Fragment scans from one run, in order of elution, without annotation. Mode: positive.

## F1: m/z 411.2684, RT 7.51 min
strong (>30%): 411.2682
medium (5-30%): 95.0781 97.0574 109.0962 131.0847 151.0730 173.0900 192.1458 211.2022 217.1935 298.1829 382.2372 394.3770 409.2401
weak (<5%): 156.1374 281.0868 288.2474 409.2990

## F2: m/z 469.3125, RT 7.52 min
strong (>30%): 469.3136
weak (<5%): 89.0595 120.8675 121.1024 126.0215 145.1000 158.1495 163.1479 164.0803 170.0612 206.7999 229.0400 337.1759 396.3206 411.3144 449.3827 466.3742 467.2929

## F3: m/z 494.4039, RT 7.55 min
strong (>30%): 283.2625
medium (5-30%): 284.2655 477.3799
weak (<5%): 494.4046

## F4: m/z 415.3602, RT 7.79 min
strong (>30%): 151.0738
medium (5-30%): 123.0778 152.0771 177.0890 191.1039 192.1088 309.2741 310.2828 415.3553
weak (<5%): 83.0832 119.0842 153.0779 176.0849 205.1187 308.9729 413.2990

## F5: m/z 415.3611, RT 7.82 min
strong (>30%): 151.0737
medium (5-30%): 125.1320 152.0769 165.0887 191.1043 309.2795
weak (<5%): 83.0860 150.0667 161.1287 192.1112 203.1024 204.1131 205.1201 219.1395 271.2161 413.3387

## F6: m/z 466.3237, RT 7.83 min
strong (>30%): 95.0833 121.1016 165.0509 177.0817 187.0446 189.1623 240.1506 321.2365 328.3033 379.2465 405.2929 407.3130 408.9903 429.1713 463.3445 464.2801 464.3432 464.3891

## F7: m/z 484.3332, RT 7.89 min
strong (>30%): 311.2903
medium (5-30%): 83.0843 85.0992 89.0600 133.0848 141.1654 164.9640 187.1339 203.1014 214.1658 267.2635 312.2624 312.3001 314.7546 327.1992 464.3956 482.3635
weak (<5%): 202.1041

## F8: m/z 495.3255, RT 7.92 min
strong (>30%): 311.2938 495.3260
medium (5-30%): 80.0538 89.0584 95.0830 133.0828 177.1107 221.1403 312.2955 475.3812
weak (<5%): 99.1168 187.1297 205.1805 223.1545 227.1962 229.0477 485.3381

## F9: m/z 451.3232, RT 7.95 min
strong (>30%): 133.0835 311.2942 312.2949
medium (5-30%): 89.0583 98.9839 107.0680 111.1132 155.0962 175.0946 177.1253 183.1716 183.9358 186.0911 196.0834 281.1496 313.3008 415.2583 428.3596

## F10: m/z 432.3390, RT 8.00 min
strong (>30%): 311.2927
medium (5-30%): 98.9834 120.0791 138.0615 166.0497 166.0846 283.2679 312.2983 313.2955 432.3400
weak (<5%): 87.0766 95.0841 119.0654 181.1566 214.9884 266.0701 267.2340 413.3712

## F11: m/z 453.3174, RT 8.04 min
strong (>30%): 453.3202
medium (5-30%): 98.9848 99.0767 167.0307 175.1319 175.1548 194.9230 232.1141 251.1799 288.0730 311.2924 325.2167 415.1873 437.3713 451.3432
weak (<5%): 408.7171 416.2760 433.1955

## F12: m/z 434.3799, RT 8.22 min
strong (>30%): 98.9839 311.2926
medium (5-30%): 284.2664 312.2981
weak (<5%): 89.0576 109.1001 133.0812 214.9962 229.0597 235.1457 251.0744 325.1802 328.9875 375.1965 405.3313 415.2581 418.3487 432.3609

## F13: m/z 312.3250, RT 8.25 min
strong (>30%): 312.3280
medium (5-30%): 81.0684 85.0957 95.0785 100.1086 155.9689 161.1347 167.1457 192.1912 270.2794 275.2712 292.2653 293.2814 294.2947

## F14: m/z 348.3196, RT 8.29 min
strong (>30%): 95.0838 113.0575 145.0973 154.1221 166.1211 329.2803

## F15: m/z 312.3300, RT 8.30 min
strong (>30%): 312.3257
medium (5-30%): 93.0682 95.0820 102.0907 111.1155 125.0948 135.0356 145.1000 150.0527 185.1323 196.9731 233.0401 266.2636 268.7990 293.1891 306.9011 308.8873 310.3108

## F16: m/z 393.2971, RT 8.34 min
strong (>30%): 393.3015
medium (5-30%): 109.1007 121.0283 149.0211 157.1289 171.1185 223.1199 309.2622 391.2760 391.3181
weak (<5%): 121.1017 122.1001 167.0327 247.2025 352.4058 377.3007

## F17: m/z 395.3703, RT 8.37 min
strong (>30%): 393.2993 395.3649
medium (5-30%): 96.0881 109.0985 117.0512 117.0735 139.1471 145.1029 151.1431 159.1111 185.1344 191.1824 201.1610 255.1991 287.2709 367.3620 393.1815 393.2513

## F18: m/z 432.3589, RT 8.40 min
strong (>30%): 98.9836 164.0812 191.1057 432.3596
medium (5-30%): 109.0978 123.1161 151.0739 152.0815 165.0839 175.1125 176.0818 177.0888 188.0805 189.0917 190.0937 194.9982 413.3374 430.3775

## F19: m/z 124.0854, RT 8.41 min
strong (>30%): 124.0844
medium (5-30%): 83.0588

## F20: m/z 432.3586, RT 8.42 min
strong (>30%): 98.9830 164.0813 191.1048 432.3581
medium (5-30%): 137.0580 152.0799 189.0909 192.1085 203.1024 414.3467
weak (<5%): 109.1002 127.1117 135.0777 150.0651 163.0746 176.0815 178.9998 399.3208

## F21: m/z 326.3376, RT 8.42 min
strong (>30%): 284.2936 326.3355
medium (5-30%): 131.0865 285.2906 310.3291 324.3222
weak (<5%): 98.9840 133.0990 173.1241 190.1648 209.1154 268.1128 285.2343 285.7548 311.3018

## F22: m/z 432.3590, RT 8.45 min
strong (>30%): 98.9832 164.0826 191.1055 432.3586
medium (5-30%): 151.0754 152.0824 165.0847 176.0835 189.0914 192.1095 203.1034 414.3501
weak (<5%): 95.0841 173.0944 190.0958 193.1103 197.0067 430.2833

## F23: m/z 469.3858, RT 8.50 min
strong (>30%): 469.3862
medium (5-30%): 467.3318
weak (<5%): 85.0659 120.0782 126.0213 147.1203 163.1088 173.0221 174.1077 178.0697 219.1341 353.2796 396.2570 466.3080 466.4929 466.5376 467.3784 467.4247

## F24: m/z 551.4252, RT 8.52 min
strong (>30%): 81.0699 107.0832 109.0989 119.0838 121.1014 123.1142 133.1000 135.1158 145.1003 159.1159 160.1212 171.1158 173.1282 175.1485 201.1604 311.2936 535.4514 551.4249

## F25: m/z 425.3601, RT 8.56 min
strong (>30%): 425.3558
medium (5-30%): 423.3127 423.3418
weak (<5%): 95.0839 111.0790 121.0627 159.0743 183.1037 191.1050 193.1699 203.1134 270.1224 287.2488 331.3561 369.3170 393.3448 407.4226 422.3633

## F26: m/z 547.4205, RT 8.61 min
strong (>30%): 311.2925
medium (5-30%): 227.1997 282.2811 312.2934 545.4476
weak (<5%): 131.0698 168.0037 228.2031 325.8875 384.7050 544.4860

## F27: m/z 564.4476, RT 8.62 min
strong (>30%): 311.2936 312.2996 564.4484
medium (5-30%): 109.1021 131.0687 205.1457 227.1959 228.2072 265.2482 266.2506 282.2810 283.2621 284.2706 310.3093 313.3006 527.4791 541.3685 561.3241

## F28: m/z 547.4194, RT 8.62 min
strong (>30%): 311.2925
medium (5-30%): 131.0658 199.1700 227.2017 312.2947
weak (<5%): 106.0809 145.1051 148.0858 175.1271 185.1470 295.9954 545.3627

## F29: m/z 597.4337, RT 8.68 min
strong (>30%): 597.4337
weak (<5%): 81.0293 87.0418 115.1116 124.0828 173.1523 175.1287 185.1330 214.1527 233.1759 243.1779 272.2006 339.3231 340.3295 369.2571 577.4706 594.4838 595.4171

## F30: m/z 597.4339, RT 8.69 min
strong (>30%): 597.4343
weak (<5%): 115.1105 117.0894 173.1529 214.1519 339.3282 340.3286 594.4913

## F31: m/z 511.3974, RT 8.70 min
strong (>30%): 511.3983
medium (5-30%): 508.5424 509.5487
weak (<5%): 97.0965 98.9847 117.0888 159.1265 188.1066 215.0938 227.2000 283.1754 283.2556 365.3372 494.3671 508.4368 509.3739 509.4831 509.6712

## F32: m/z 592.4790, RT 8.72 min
strong (>30%): 171.1370 199.1665 227.1992 592.4823
medium (5-30%): 87.0419 101.0971 115.1108 117.0899 173.1557 175.1348 200.1732 228.2041 233.1786 255.2307 256.2359 310.3093 311.2922
weak (<5%): 115.0759

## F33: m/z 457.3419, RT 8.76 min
strong (>30%): 457.3447
medium (5-30%): 135.1167 228.2106 276.2672 283.2241 285.2427 288.2437 289.1159 299.1381 312.3066 412.3204 415.3075 454.4109 455.3880 455.4354
weak (<5%): 307.1804 345.8990 414.2571

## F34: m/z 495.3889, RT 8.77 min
strong (>30%): 98.9831
medium (5-30%): 267.1734 435.3618 436.3650 493.5438
weak (<5%): 87.0423 100.9867 123.0482 130.0919 170.0487 173.0113 405.3625 411.3588 457.3393 493.2198

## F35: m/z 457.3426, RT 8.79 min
strong (>30%): 457.3454
medium (5-30%): 89.0571 97.1016 100.9893 109.0635 118.1247 137.0905 152.9974 158.1150 192.1039 225.2219 226.0475 240.0683 307.2325 321.1819 340.2936 413.3554 437.3415

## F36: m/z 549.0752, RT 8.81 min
strong (>30%): 175.1315 227.1980 233.1701 255.2305
medium (5-30%): 81.0290 117.0868 146.1096 171.1405 172.1386 199.1702 204.1565 271.2049 296.2556 306.2398 415.2466 467.4157 546.4375 547.3806

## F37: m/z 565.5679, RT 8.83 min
strong (>30%): 282.2795 310.3094 565.5687
medium (5-30%): 98.9884 153.1273 175.1284 247.2390 248.2395 263.2392 265.2570 266.2536 281.2917 283.2639 283.2892 311.3109 327.3408 479.3287 562.3289

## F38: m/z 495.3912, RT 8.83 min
strong (>30%): 98.9826 267.1726 435.3556
medium (5-30%): 137.1281 182.1087 244.0987 305.2199 457.3394
weak (<5%): 103.0359 142.0767 157.1345 159.1726 195.1695 215.2010 313.2152 323.2466 475.4027 492.4684

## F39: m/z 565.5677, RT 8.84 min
strong (>30%): 282.2787 310.3098 565.5685
medium (5-30%): 81.0284 98.9804 117.0892 233.1813 265.2516 281.2928 283.2690 284.2696 299.3063 300.2954 311.3108 327.3374 551.5114 562.3291 563.5006

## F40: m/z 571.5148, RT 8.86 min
strong (>30%): 280.2606 298.2760 552.5001 553.5038 571.5176
medium (5-30%): 117.0917 171.1020 218.2026 262.2521 263.2448 313.3188 533.4736 534.4935 552.4468 567.9068 568.4582 568.5472 569.5596

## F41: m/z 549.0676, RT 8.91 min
strong (>30%): 117.0901 175.1317 233.1768
medium (5-30%): 77.0573 99.0813 115.0725 117.0691 118.0878 137.1081 146.1118 157.1241 177.1217 227.2017 228.2048 291.2138 311.2941 425.3145 547.3045

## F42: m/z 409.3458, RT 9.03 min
strong (>30%): 121.0635 123.1138 161.0960 409.3481
medium (5-30%): 83.0872 98.9837 109.0990 121.0999 122.0690 135.1124 149.1248 174.0968 177.1626 201.1263 257.1879 269.1800 311.2297 312.2396

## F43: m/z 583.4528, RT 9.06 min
strong (>30%): 583.4562
medium (5-30%): 87.0431 115.0738 117.0901 123.1153 175.1308 186.1259 227.2007 283.2475 311.2993 558.0156 566.5400 580.3940
weak (<5%): 288.9403 428.2477 475.9998 496.3479 580.4960

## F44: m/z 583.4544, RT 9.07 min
strong (>30%): 583.4531
medium (5-30%): 115.0759 175.1308 284.2908 580.3951
weak (<5%): 81.0313 117.0878 184.9676 186.1292 291.2166 299.3033 322.2011 429.2812 434.8375 447.2923 475.9994 540.9758 563.3896

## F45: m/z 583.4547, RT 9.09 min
strong (>30%): 583.4545
medium (5-30%): 81.0310 117.0920 282.2799 580.3828
weak (<5%): 89.0601 95.0883 115.0754 175.1274 215.1375 217.1926 228.2068 313.1973 562.4957 580.5445 580.8991 581.4536 581.5314

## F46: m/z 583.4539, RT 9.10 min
strong (>30%): 583.4562
medium (5-30%): 117.0894 186.1245 562.5127 580.3852 580.9100
weak (<5%): 157.0954 175.1374 228.2028 247.2520 262.2257 313.3042 325.2248 563.5312 580.5321 581.2888 581.3781 581.5622

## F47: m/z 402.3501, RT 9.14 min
strong (>30%): 402.3480
medium (5-30%): 136.0488 137.0578 138.0633 140.0678 147.0835 150.0661 163.0716 177.0861 192.1149 206.1265 400.3051
weak (<5%): 81.0669 105.0427 113.0929 164.0799 247.0479 370.4307

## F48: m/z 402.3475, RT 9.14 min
strong (>30%): 402.3479
medium (5-30%): 136.0507 137.0578 138.0654 177.0903
weak (<5%): 97.1004 105.9126 109.0612 124.0480 150.0660 151.0698 163.0754 174.0968 178.0870 373.2954 375.3085 399.3268 400.2896

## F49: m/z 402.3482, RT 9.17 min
strong (>30%): 402.3477
medium (5-30%): 136.0512 137.0582 138.0656 177.0904
weak (<5%): 95.0834 121.0630 124.0517 137.0330 149.0572 149.0936 150.0692 163.0717 178.0932 191.1044 192.1112 262.1873 400.4069

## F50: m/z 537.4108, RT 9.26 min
strong (>30%): 537.4133
medium (5-30%): 282.2787
weak (<5%): 87.0382 198.8787 198.9049 217.1458 219.2074 271.1680 274.2556 283.2812 284.3008 365.1745 409.3763 426.4210 495.8358 534.4896 535.3367 535.4924

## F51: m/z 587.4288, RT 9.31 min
strong (>30%): 117.0889 146.1076 175.1331
medium (5-30%): 108.0850 118.0918 138.0522 145.0977 193.1169 204.1530 221.1539 233.1740 264.2693 291.2055 311.2829 350.2282 558.0232 584.2844 584.4472

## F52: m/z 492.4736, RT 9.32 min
strong (>30%): 98.9831 264.2686
medium (5-30%): 97.1020 99.0405 99.1143 114.1286 116.9972 187.0346 265.2745 267.1718 289.2321 361.3402 435.3510 435.3809 436.3642 479.4937 489.3702 492.4690

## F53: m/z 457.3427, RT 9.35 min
strong (>30%): 457.3458
medium (5-30%): 99.0784 103.0403 109.0995 148.1233 172.1367 226.2426 398.3566 454.3343 455.3323
weak (<5%): 121.0973 159.1152 165.0879 238.1035 255.2472 290.1586 307.1599 411.2717

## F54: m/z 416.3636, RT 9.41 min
strong (>30%): 151.0738 416.3642
medium (5-30%): 150.0660 152.0787 177.0895 191.1051
weak (<5%): 205.1198

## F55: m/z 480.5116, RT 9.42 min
strong (>30%): 98.9832 480.5137
medium (5-30%): 257.2735 267.1791 268.1628 433.3657
weak (<5%): 109.1022 174.1857 179.1059 256.2587 268.7913 311.2957 377.2863 396.4744 432.3540 478.2952 478.3996

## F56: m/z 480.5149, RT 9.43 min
strong (>30%): 480.5142
medium (5-30%): 98.9834 256.2618 311.1341
weak (<5%): 87.0423 119.0958 157.0986 165.1638 177.1061 210.1827 226.2053 228.2267 229.2236 236.0598 283.2601 340.3593 477.2907 478.3379

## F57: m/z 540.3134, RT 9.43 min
strong (>30%): 282.2766 524.5029 537.5358 538.5399 540.3145
medium (5-30%): 104.0716 115.0763 133.9814 253.0110 270.2746 283.2833 288.2708 447.2308 517.3102 519.5044 537.2561 537.5763 538.3141

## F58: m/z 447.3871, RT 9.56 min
strong (>30%): 429.3737 445.2398 447.3808
medium (5-30%): 135.0773 145.0989 163.0765 165.0900 181.0858 187.1095 193.1252 240.0506 246.1609 307.3015 353.2212 390.3001 430.3755 445.3037 445.3711

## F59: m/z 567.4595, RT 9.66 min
strong (>30%): 266.2841 284.2921 534.5258 552.5338 567.4618
medium (5-30%): 83.0847 240.2666 268.2607 281.2932 298.3091 299.3001 308.2977 310.3097 535.5458 546.5295 553.5380 564.5164 565.5673

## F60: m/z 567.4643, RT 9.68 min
strong (>30%): 266.2818 282.2784 284.2940 310.3134 311.3167 534.5184 546.5266 552.5347
medium (5-30%): 163.1441 283.2823 285.2884 299.2950 302.3003 535.5165 553.5413 564.3991 564.7438 565.5498

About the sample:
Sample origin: Homo sapiens
Instrument: maXis impact HD
Run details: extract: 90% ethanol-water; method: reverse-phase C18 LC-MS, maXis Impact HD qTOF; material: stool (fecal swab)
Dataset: American Gut Phase 1 - Metabolomics
Repository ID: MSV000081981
